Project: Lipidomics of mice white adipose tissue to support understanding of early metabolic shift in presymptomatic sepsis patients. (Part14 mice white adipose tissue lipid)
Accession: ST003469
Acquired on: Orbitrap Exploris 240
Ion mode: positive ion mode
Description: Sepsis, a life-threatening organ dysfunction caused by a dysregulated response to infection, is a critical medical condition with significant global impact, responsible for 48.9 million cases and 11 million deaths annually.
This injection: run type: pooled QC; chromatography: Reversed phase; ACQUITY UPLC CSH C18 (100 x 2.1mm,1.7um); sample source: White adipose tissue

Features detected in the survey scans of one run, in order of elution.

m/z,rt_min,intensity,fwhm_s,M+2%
249.568,10.46,2.1e6,11,-
1007.232,10.46,2.0e6,6,-
300.062,10.46,1.9e6,14,-
790.536,10.46,1.5e6,8,-
308.026,10.47,4.1e6,10,-
249.577,10.47,3.5e6,12,-
1012.303,10.47,3.3e6,12,-
1050.302,10.47,2.6e6,7,-
1024.304,10.47,2.5e6,8,-
503.107,10.47,2.2e6,12,-
227.022,10.47,2.2e6,13,-
250.068,10.47,2.1e6,5,-
344.977,10.47,2.1e6,5,-
250.318,10.47,1.2e6,12,-
429.089,10.49,5.2e6,10,-
1002.149,10.49,5.2e6,12,-
1044.336,10.49,4.4e6,14,-
1013.306,10.49,3.6e6,8,-
998.075,10.49,3.1e6,7,-
1024.216,10.49,3.1e6,8,-
249.827,10.49,2.7e6,13,-
301.058,10.49,1.6e6,11,-
966.251,10.50,7.1e6,9,-
998.114,10.50,5.7e6,11,-
285.010,10.50,5.1e6,12,-
983.266,10.51,3.4e6,10,-
415.037,10.51,2.6e6,12,-
1000.502,10.51,2.2e6,5,-
249.947,10.51,1.5e6,10,-
744.554,10.52,5.3e6,15,-
356.070,10.52,4.0e6,8,-
1014.305,10.52,2.4e6,13,-
297.083,10.52,1.0e6,8,-
1054.278,10.53,1.7e6,7,-
764.574,10.54,5.8e6,9,20
750.559,10.55,3.5e6,7,-
685.435,10.55,3.0e6,10,-
1045.330,10.55,1.9e6,15,-
722.528,10.56,5.4e6,8,-
745.557,10.56,2.9e6,15,-
702.214,10.56,2.5e6,80,-
1399.995,10.56,2.2e6,5,-
628.195,10.56,1.9e6,122,-
703.214,10.56,1.9e6,69,-
718.574,10.56,1.1e6,6,-
796.621,10.57,2.2e6,10,-
701.410,10.57,1.8e6,5,-
819.279,10.57,1.7e6,25,-
1161.234,10.57,9.1e5,5,-
777.232,10.58,1.7e6,26,-
1050.200,10.58,1.3e6,4,-
853.250,10.58,1.2e6,52,-
554.176,10.58,1.2e6,130,-
982.314,10.58,1.0e6,5,-
1102.266,10.59,3.3e6,12,-
761.589,10.59,7.8e5,23,-
794.569,10.60,1.6e6,9,-
928.256,10.60,1.6e6,10,-
686.440,10.60,1.2e6,6,-
227.453,10.60,8.0e5,3,-
797.625,10.60,7.2e5,10,-
951.200,10.62,1.5e6,11,-
983.316,10.62,7.4e5,3,-
760.586,10.64,1.5e6,29,-
1045.287,10.64,6.9e5,10,-
684.203,10.64,6.2e5,10,-
788.607,10.65,9.0e5,23,-
1010.251,10.66,7.5e5,7,-
1013.263,10.67,3.8e6,9,-
949.199,10.67,1.6e6,8,-
1042.294,10.68,2.9e6,8,40
540.535,10.68,1.7e6,8,-
952.198,10.68,7.6e5,10,-
881.244,10.68,6.5e5,9,-
1040.305,10.69,2.5e6,7,-
224.128,10.70,9.7e5,145,-
1011.251,10.70,7.0e5,10,-
821.278,10.70,6.7e5,23,-
744.591,10.71,5.4e6,15,-
1012.261,10.71,4.2e6,9,-
1014.261,10.71,3.9e6,8,34
850.251,10.71,2.4e6,73,-
818.279,10.71,2.0e6,23,-
936.305,10.71,7.6e5,9,77
541.539,10.71,7.3e5,10,-
925.271,10.72,3.2e6,79,-
1074.297,10.72,8.2e5,5,74
594.509,10.72,8.0e5,19,-
1072.308,10.72,7.1e5,3,-
1041.331,10.80,2.0e6,15,-
613.481,10.81,2.3e6,10,17
629.454,10.81,1.2e6,10,-
1044.315,10.81,6.5e5,13,-
1012.310,10.81,6.5e5,8,77
650.572,10.81,6.3e5,12,-
1229.987,10.83,7.6e5,9,47
591.498,10.83,7.0e5,8,-
608.525,10.84,8.5e6,8,-
817.193,10.84,1.9e6,11,-
1119.221,10.84,6.5e5,12,81
1060.310,10.84,6.4e5,8,-
720.590,10.85,8.1e6,11,-
862.252,10.85,2.9e6,10,64
660.556,10.85,2.9e6,7,-
701.466,10.85,1.5e6,12,-
1198.219,10.85,8.7e5,12,-
634.451,10.85,8.1e5,9,-
599.503,10.86,4.1e6,8,-
911.219,10.86,2.8e6,10,47
837.620,10.86,1.9e6,10,16
819.192,10.86,1.4e6,10,39
691.607,10.86,1.4e6,9,-
678.548,10.88,1.1e6,8,-
610.531,10.88,8.9e5,9,-
337.274,10.89,4.5e6,9,-
1104.171,10.89,3.8e6,12,101
910.218,10.89,2.9e6,9,-
818.196,10.89,1.6e6,11,-
840.217,10.89,9.7e5,10,-
722.596,10.89,9.3e5,9,-
895.188,10.89,6.8e5,7,-
707.483,10.89,6.5e5,8,-
836.616,10.90,3.4e6,9,-
690.603,10.90,2.4e6,10,-
1162.231,10.90,1.9e6,12,41
876.265,10.90,9.9e5,11,-
877.267,10.90,9.1e5,11,-
798.601,10.90,7.5e5,10,-
914.215,10.90,7.5e5,8,-
1059.311,10.90,6.4e5,7,-
1160.232,10.92,1.4e6,13,-
648.556,10.92,1.0e6,10,-
238.099,10.92,8.9e5,155,-
1133.202,10.93,1.0e6,8,52
766.536,10.93,9.4e5,10,-
1132.201,10.93,8.3e5,12,-
752.559,10.94,6.3e6,12,15
794.607,10.94,1.9e6,11,-
1100.266,10.95,7.2e6,24,93
878.245,10.97,7.0e6,11,70
801.162,10.98,1.1e6,10,-
778.566,10.98,6.4e5,16,-
1105.263,10.99,1.3e6,25,-
776.559,11.02,4.1e6,12,-
630.510,11.02,8.9e5,8,-
802.163,11.02,7.7e5,11,-
1178.188,11.07,9.0e5,11,109
774.253,11.09,5.3e6,11,53
720.294,11.11,6.6e5,10,47
1024.268,11.12,9.0e5,11,66
968.206,11.13,7.0e6,11,84
996.237,11.14,1.1e6,10,-
1065.134,11.14,1.0e6,18,-
1072.235,11.15,6.6e6,13,96
746.606,11.17,3.2e6,22,13
1086.250,11.17,2.2e6,24,91
1067.132,11.18,8.5e5,22,-
800.617,11.19,1.9e6,16,15
824.616,11.24,8.0e5,14,-
1148.306,11.26,2.1e6,11,107
635.465,11.27,7.4e5,10,22
851.252,11.28,1.8e6,78,-
630.509,11.28,1.3e6,12,-
651.439,11.29,7.4e5,11,-
1223.325,11.31,1.9e6,13,-
852.251,11.31,1.6e6,65,-
776.232,11.31,1.2e6,12,-
1226.322,11.31,9.1e5,13,26
631.513,11.32,6.3e5,12,-
876.267,11.33,7.8e5,13,-
1222.325,11.36,1.6e6,14,-
1225.324,11.36,1.5e6,13,-
865.250,11.36,1.2e6,12,-
855.149,11.37,2.7e6,13,75
877.268,11.37,8.0e5,12,-
817.193,11.38,3.6e6,10,65
859.148,11.38,6.5e5,14,-
862.251,11.41,3.3e6,13,76
840.216,11.41,2.8e6,12,10
866.248,11.41,6.3e5,13,-
596.525,11.43,1.2e6,10,-
717.286,11.45,6.6e5,9,-
1058.256,11.49,3.2e6,12,94
754.575,11.52,6.7e5,13,-
796.622,11.53,9.1e5,16,-
1012.265,11.54,1.1e6,13,99
878.246,11.54,9.2e5,12,73
658.541,11.55,1.6e6,11,-
1040.295,11.56,7.7e5,9,-
663.496,11.56,7.7e5,11,-
984.237,11.59,8.7e6,13,83
774.253,11.61,4.5e6,20,56
777.243,11.61,1.3e6,31,-
1104.174,11.65,1.3e6,17,-
1107.170,11.65,8.7e5,18,-
676.553,11.65,6.8e5,10,-
660.556,11.66,2.2e6,11,15
681.482,11.67,7.9e5,11,17
702.543,11.69,8.1e6,12,11
800.617,11.69,4.9e6,13,15
